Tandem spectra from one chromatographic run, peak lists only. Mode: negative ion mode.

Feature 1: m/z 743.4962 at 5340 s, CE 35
(311.248,9)
(443.120,9)
(606.112,8)
(624.279,28)
(632.768,22)
(698.134,100)
(700.537,9)
(708.503,12)
(726.033,26)
(727.166,8)

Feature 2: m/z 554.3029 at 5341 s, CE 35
(504.354,100)

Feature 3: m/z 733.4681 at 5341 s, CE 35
(407.456,48)
(505.479,58)
(527.454,100)
(562.933,45)
(627.284,56)
(633.362,51)
(656.285,57)
(662.049,62)
(702.471,61)
(720.679,53)

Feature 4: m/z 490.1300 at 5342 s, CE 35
(454.224,100)
(455.327,5)

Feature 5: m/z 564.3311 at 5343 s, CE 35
(504.380,100)

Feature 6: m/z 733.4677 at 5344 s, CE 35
(311.219,100)
(458.975,14)
(605.471,35)
(643.839,14)
(672.535,45)
(673.573,35)
(687.357,23)
(689.768,24)
(696.969,14)
(714.713,22)

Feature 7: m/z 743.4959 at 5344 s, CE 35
(311.373,8)
(404.187,9)
(410.364,10)
(564.648,15)
(646.074,14)
(695.033,9)
(698.364,100)
(706.076,7)
(726.670,15)

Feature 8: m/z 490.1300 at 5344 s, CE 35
(454.168,100)

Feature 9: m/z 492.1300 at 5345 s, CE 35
(454.180,40)
(455.228,16)
(456.240,100)

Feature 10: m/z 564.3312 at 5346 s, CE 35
(504.340,100)

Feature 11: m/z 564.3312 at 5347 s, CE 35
(504.389,100)
(505.414,30)

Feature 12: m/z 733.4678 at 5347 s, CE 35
(229.136,15)
(311.217,100)
(479.154,26)
(605.514,31)
(645.826,36)
(668.593,17)
(673.560,18)
(687.332,24)
(697.559,45)
(715.494,24)

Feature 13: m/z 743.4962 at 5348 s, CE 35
(412.251,10)
(413.362,9)
(419.320,12)
(420.058,10)
(484.296,14)
(606.673,14)
(655.812,9)
(698.120,100)
(698.767,45)
(709.032,14)

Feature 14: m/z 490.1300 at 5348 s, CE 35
(454.211,100)

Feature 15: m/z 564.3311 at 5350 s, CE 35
(504.355,100)
(505.428,31)

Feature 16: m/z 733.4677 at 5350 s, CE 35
(311.252,75)
(403.353,46)
(505.754,33)
(613.639,32)
(623.675,42)
(673.554,87)
(686.558,100)
(697.296,39)
(715.250,49)
(716.442,80)

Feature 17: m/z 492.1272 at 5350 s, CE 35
(454.226,48)
(455.443,13)
(456.234,100)

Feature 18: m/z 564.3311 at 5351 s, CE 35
(504.423,15)
(505.371,100)
(506.465,49)

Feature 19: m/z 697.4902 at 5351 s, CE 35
(311.307,30)
(403.308,18)
(603.529,11)
(605.549,22)
(623.622,100)
(652.508,23)
(653.151,25)
(661.218,14)
(678.771,20)
(679.452,15)

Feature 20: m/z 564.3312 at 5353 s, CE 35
(504.403,100)
(505.324,37)

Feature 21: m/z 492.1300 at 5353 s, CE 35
(454.217,42)
(455.254,27)
(456.314,100)

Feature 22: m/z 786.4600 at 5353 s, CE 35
(295.343,9)
(311.319,8)
(329.313,8)
(454.238,40)
(455.289,45)
(456.211,100)
(526.291,7)
(748.208,7)
(749.661,10)
(750.538,21)

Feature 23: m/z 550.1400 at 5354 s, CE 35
(201.857,14)
(219.902,58)
(454.314,100)
(512.271,4)
(514.238,61)
(532.220,7)
(535.175,5)

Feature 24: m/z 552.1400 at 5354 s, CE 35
(219.878,26)
(221.818,48)
(260.022,6)
(454.128,11)
(455.305,25)
(456.309,100)
(506.618,7)
(516.163,17)
(533.361,9)
(534.105,7)

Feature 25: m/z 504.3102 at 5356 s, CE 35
(279.282,100)
(468.207,14)

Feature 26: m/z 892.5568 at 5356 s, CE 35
(760.809,6)
(761.514,20)
(832.508,100)
(846.435,5)

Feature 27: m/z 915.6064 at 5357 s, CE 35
(329.163,45)
(568.938,92)
(605.416,42)
(737.508,56)
(773.237,41)
(838.176,42)
(869.197,100)
(889.634,86)
(896.880,80)
(897.632,41)

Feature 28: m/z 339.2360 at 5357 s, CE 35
(170.216,4)
(183.041,43)
(239.072,4)
(271.266,6)
(277.178,7)
(295.145,7)
(310.973,4)
(321.282,100)
(322.262,7)
(323.348,49)

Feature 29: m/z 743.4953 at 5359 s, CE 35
(311.336,13)
(313.261,6)
(329.245,10)
(385.262,5)
(388.824,7)
(403.213,12)
(605.326,6)
(697.193,100)
(725.692,12)

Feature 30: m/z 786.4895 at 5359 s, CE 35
(277.330,58)
(311.236,24)
(329.402,24)
(454.237,26)
(455.288,35)
(456.283,100)
(526.238,19)
(699.563,26)
(749.972,19)
(750.606,18)

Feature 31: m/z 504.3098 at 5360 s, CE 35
(279.338,100)
(468.295,11)

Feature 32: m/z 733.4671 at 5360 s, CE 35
(311.374,100)
(445.145,24)
(520.289,79)
(564.592,40)
(630.956,62)
(670.555,24)
(674.516,69)
(682.733,50)
(688.391,86)
(689.878,33)

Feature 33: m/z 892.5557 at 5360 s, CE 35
(761.499,10)
(831.427,5)
(832.607,100)
(846.586,11)
(856.543,4)

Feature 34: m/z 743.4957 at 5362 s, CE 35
(279.970,15)
(333.103,13)
(371.156,19)
(403.234,11)
(505.495,12)
(605.559,27)
(655.628,23)
(697.351,100)
(724.518,13)
(725.796,26)

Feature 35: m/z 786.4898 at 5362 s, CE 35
(277.275,31)
(295.348,36)
(311.258,25)
(454.281,30)
(455.348,43)
(456.325,100)
(474.551,11)
(526.246,11)
(699.433,15)
(750.496,12)

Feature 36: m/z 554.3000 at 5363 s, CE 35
(504.448,100)
(518.066,6)

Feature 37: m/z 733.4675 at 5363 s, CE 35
(311.376,100)
(534.391,32)
(605.835,35)
(628.933,63)
(673.714,28)
(674.677,48)
(675.579,55)
(688.281,33)
(697.327,69)
(716.436,55)

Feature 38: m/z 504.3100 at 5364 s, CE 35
(224.089,5)
(279.257,100)
(468.201,19)

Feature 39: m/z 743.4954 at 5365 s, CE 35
(311.190,16)
(329.215,13)
(403.323,17)
(407.343,8)
(428.134,8)
(592.685,7)
(605.652,14)
(623.600,25)
(697.197,100)
(706.329,5)

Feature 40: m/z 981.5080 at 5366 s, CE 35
(851.425,12)
(893.382,100)
(934.691,7)
(935.329,19)

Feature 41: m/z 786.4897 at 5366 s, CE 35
(277.332,31)
(293.292,10)
(311.276,17)
(329.312,15)
(454.194,19)
(455.310,22)
(456.224,100)
(492.461,8)
(699.261,13)
(750.519,20)

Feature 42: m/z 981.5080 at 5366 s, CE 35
(851.590,11)
(852.463,15)
(893.321,33)
(894.409,100)
(936.305,28)
(964.054,4)

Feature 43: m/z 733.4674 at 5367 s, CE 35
(311.378,100)
(336.925,13)
(478.949,15)
(497.258,24)
(508.561,18)
(515.908,15)
(624.572,33)
(673.626,32)
(674.418,24)
(715.714,43)

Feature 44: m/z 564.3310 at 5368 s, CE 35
(504.328,100)

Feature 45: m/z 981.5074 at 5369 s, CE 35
(851.248,18)
(893.257,100)
(935.286,22)

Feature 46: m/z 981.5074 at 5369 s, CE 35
(851.306,12)
(852.366,12)
(893.264,100)
(894.391,91)
(935.123,19)
(936.264,15)

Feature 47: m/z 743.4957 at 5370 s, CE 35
(459.868,33)
(698.383,100)
(726.029,9)
(726.910,11)

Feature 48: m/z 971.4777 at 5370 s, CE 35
(359.365,37)
(527.749,59)
(571.021,100)
(627.331,16)
(712.148,22)
(841.781,17)
(851.542,23)
(853.316,13)
(893.498,47)
(913.585,33)

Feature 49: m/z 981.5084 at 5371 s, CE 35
(851.355,22)
(892.624,9)
(893.280,100)
(935.234,22)

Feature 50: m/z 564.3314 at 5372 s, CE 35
(504.391,100)

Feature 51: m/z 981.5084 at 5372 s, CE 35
(851.385,18)
(893.291,100)
(894.371,19)
(935.293,24)

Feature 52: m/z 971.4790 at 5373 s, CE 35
(599.194,14)
(606.990,24)
(639.868,17)
(833.460,20)
(851.288,100)
(891.947,31)
(893.089,48)
(893.777,12)
(903.285,21)
(911.799,19)

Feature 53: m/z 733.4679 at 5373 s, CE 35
(278.733,38)
(311.237,100)
(329.299,25)
(403.249,32)
(420.819,22)
(482.469,43)
(687.228,32)
(697.308,57)
(718.464,21)
(731.752,35)

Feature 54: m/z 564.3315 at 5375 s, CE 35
(504.461,100)

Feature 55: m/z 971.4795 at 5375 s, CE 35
(311.104,20)
(589.530,12)
(608.582,18)
(809.077,22)
(851.092,36)
(893.093,100)
(918.573,10)
(952.338,10)
(953.213,70)
(957.194,22)

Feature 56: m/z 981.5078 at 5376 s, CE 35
(835.127,7)
(851.538,6)
(852.378,10)
(853.359,7)
(879.525,4)
(893.274,11)
(894.363,100)
(895.357,80)
(936.206,16)
(937.423,23)

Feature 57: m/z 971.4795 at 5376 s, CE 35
(433.745,19)
(674.236,11)
(849.635,11)
(850.880,16)
(852.227,38)
(893.284,100)
(894.409,18)
(953.094,17)
(955.517,16)
(964.858,11)

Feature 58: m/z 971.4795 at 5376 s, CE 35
(640.697,100)
(713.780,43)
(851.386,88)
(893.466,55)
(899.293,21)
(905.077,23)
(927.220,17)
(937.228,48)
(954.231,40)
(956.045,30)

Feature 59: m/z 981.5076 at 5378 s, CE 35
(852.455,18)
(893.590,12)
(894.298,100)
(895.317,35)
(936.331,22)
(937.243,10)

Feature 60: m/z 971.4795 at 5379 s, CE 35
(744.849,15)
(810.296,13)
(822.926,26)
(852.172,52)
(868.374,16)
(893.275,100)
(908.573,28)
(935.523,48)
(936.668,31)
(955.376,55)

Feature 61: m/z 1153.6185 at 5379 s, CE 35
(673.576,19)
(792.487,30)
(867.235,100)
(903.591,41)
(1076.051,17)

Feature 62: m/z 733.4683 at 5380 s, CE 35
(311.333,91)
(367.163,77)
(438.940,37)
(594.153,68)
(605.662,55)
(687.191,78)
(688.361,41)
(696.375,38)
(697.516,100)
(715.431,71)

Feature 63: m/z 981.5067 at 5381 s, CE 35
(852.341,10)
(853.445,15)
(894.228,90)
(895.326,100)
(935.943,13)
(936.566,10)
(937.332,12)

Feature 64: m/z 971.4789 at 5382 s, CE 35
(755.697,64)
(800.185,43)
(829.452,25)
(834.389,58)
(851.652,24)
(893.090,61)
(894.355,100)
(907.888,75)
(914.115,21)
(935.509,47)

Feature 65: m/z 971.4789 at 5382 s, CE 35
(320.883,22)
(765.744,64)
(792.533,67)
(851.550,70)
(853.563,39)
(893.232,60)
(894.799,100)
(899.443,17)
(927.269,17)
(937.280,34)

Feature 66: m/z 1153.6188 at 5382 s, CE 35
(817.693,16)
(872.793,69)
(874.652,100)
(1003.328,47)
(1108.322,57)

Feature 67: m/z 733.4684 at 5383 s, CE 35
(329.163,81)
(330.292,68)
(349.250,53)
(385.473,76)
(482.693,76)
(653.756,53)
(672.492,55)
(687.461,76)
(696.914,99)
(715.540,100)

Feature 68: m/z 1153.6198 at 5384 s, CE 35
(325.788,17)
(1067.401,44)
(1091.119,55)
(1131.119,15)
(1134.471,100)

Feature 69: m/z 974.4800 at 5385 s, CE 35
(307.243,42)
(796.737,36)
(852.690,100)
(889.865,36)
(929.350,94)
(955.659,53)
(956.302,90)

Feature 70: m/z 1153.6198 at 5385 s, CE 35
(705.791,75)
(818.674,54)
(1021.987,100)
(1093.315,15)
(1109.618,63)
(1135.672,41)
(1137.336,33)

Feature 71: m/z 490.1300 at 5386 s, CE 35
(454.236,100)

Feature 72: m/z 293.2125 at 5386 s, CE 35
(96.947,9)
(112.990,39)
(141.039,13)
(155.047,6)
(167.152,10)
(177.170,10)
(179.207,13)
(249.309,100)
(275.153,55)
(276.057,6)

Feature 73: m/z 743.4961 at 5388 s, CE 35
(311.209,19)
(403.138,60)
(412.104,23)
(605.698,20)
(661.873,26)
(690.990,32)
(696.902,63)
(697.575,100)
(699.420,34)
(725.370,34)

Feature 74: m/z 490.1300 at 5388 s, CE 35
(453.544,5)
(454.207,100)

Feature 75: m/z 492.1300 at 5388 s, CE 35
(454.196,45)
(455.397,21)
(456.220,100)
(457.251,6)
(473.708,6)

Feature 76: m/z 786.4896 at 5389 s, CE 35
(277.226,23)
(311.312,10)
(329.230,19)
(454.231,29)
(455.329,14)
(456.253,100)
(508.220,7)
(699.548,15)
(748.525,9)
(750.609,12)

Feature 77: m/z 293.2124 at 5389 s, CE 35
(112.921,64)
(141.046,6)
(155.056,10)
(167.134,21)
(177.121,10)
(179.104,17)
(195.063,6)
(249.192,100)
(257.966,6)
(275.162,44)

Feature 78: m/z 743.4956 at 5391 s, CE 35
(295.123,11)
(311.358,33)
(403.276,17)
(603.147,13)
(605.445,10)
(631.467,26)
(671.615,10)
(697.220,100)
(708.415,32)
(724.487,19)

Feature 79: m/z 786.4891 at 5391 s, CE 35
(277.262,16)
(295.306,48)
(311.158,14)
(329.314,19)
(454.226,17)
(455.226,25)
(456.306,100)
(699.559,20)
(748.332,8)
(750.691,11)

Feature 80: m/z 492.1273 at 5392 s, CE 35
(454.187,48)
(456.263,100)
(474.065,4)

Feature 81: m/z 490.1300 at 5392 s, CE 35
(454.175,100)

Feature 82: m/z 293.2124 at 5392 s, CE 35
(113.049,66)
(134.959,8)
(141.160,13)
(155.125,9)
(177.054,15)
(179.137,15)
(249.258,100)
(256.892,8)
(257.982,10)
(275.185,69)

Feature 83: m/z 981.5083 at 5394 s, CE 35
(851.393,19)
(893.275,100)
(935.203,19)

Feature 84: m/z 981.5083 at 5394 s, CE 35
(537.148,4)
(851.302,6)
(852.287,19)
(893.289,77)
(894.297,100)
(935.163,14)
(936.176,36)

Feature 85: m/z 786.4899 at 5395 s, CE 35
(277.329,30)
(295.255,69)
(311.235,18)
(329.353,25)
(454.341,16)
(455.243,22)
(456.224,100)
(508.360,18)
(699.455,22)
(750.659,11)

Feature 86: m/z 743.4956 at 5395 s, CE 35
(403.143,12)
(409.146,20)
(412.449,18)
(481.112,24)
(623.600,9)
(697.359,100)
(706.979,15)
(714.268,21)
(725.331,16)
(726.583,19)

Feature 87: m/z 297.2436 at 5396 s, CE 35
(169.073,19)
(179.129,9)
(183.037,23)
(184.056,5)
(197.115,53)
(253.288,36)
(261.214,5)
(261.988,11)
(279.241,100)

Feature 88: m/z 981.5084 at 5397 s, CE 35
(833.306,4)
(851.387,23)
(892.757,7)
(893.419,100)
(935.232,32)

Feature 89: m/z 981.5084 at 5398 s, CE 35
(677.527,7)
(851.279,9)
(852.273,35)
(893.554,62)
(894.471,100)
(935.122,21)
(936.341,30)

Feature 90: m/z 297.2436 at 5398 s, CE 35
(169.141,19)
(183.043,31)
(197.107,58)
(279.281,100)

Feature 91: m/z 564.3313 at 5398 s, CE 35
(504.355,100)

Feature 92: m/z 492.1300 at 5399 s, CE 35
(454.193,63)
(456.360,100)

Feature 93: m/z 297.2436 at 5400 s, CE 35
(169.133,13)
(179.128,6)
(183.040,34)
(197.170,40)
(253.276,29)
(261.883,7)
(279.227,100)

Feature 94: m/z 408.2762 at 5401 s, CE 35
(127.995,15)
(279.316,69)
(364.434,17)
(389.406,48)
(390.319,100)

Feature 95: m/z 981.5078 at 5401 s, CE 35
(851.602,15)
(893.351,100)
(935.068,22)

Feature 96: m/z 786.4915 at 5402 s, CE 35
(277.294,29)
(279.198,11)
(295.235,100)
(296.286,16)
(311.307,31)
(329.241,25)
(330.399,10)
(456.287,38)
(457.275,19)
(508.366,22)

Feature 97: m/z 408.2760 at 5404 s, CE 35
(128.006,21)
(279.322,91)
(364.418,23)
(390.361,100)

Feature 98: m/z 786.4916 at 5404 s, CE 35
(277.339,31)
(295.236,100)
(296.296,29)
(311.285,48)
(312.317,12)
(329.282,30)
(456.247,53)
(457.359,23)
(492.370,12)
(508.412,19)

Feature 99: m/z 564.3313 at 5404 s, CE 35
(504.363,100)

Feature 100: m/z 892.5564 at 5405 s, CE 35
(761.378,4)
(832.535,100)
(833.756,9)
(854.574,6)
(856.419,6)

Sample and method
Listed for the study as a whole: food metagenome, blank sample
Acquired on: LTQ-FT (Thermo Fisher Scientific)
This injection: food: Tofu; organism: food metagenome
Title: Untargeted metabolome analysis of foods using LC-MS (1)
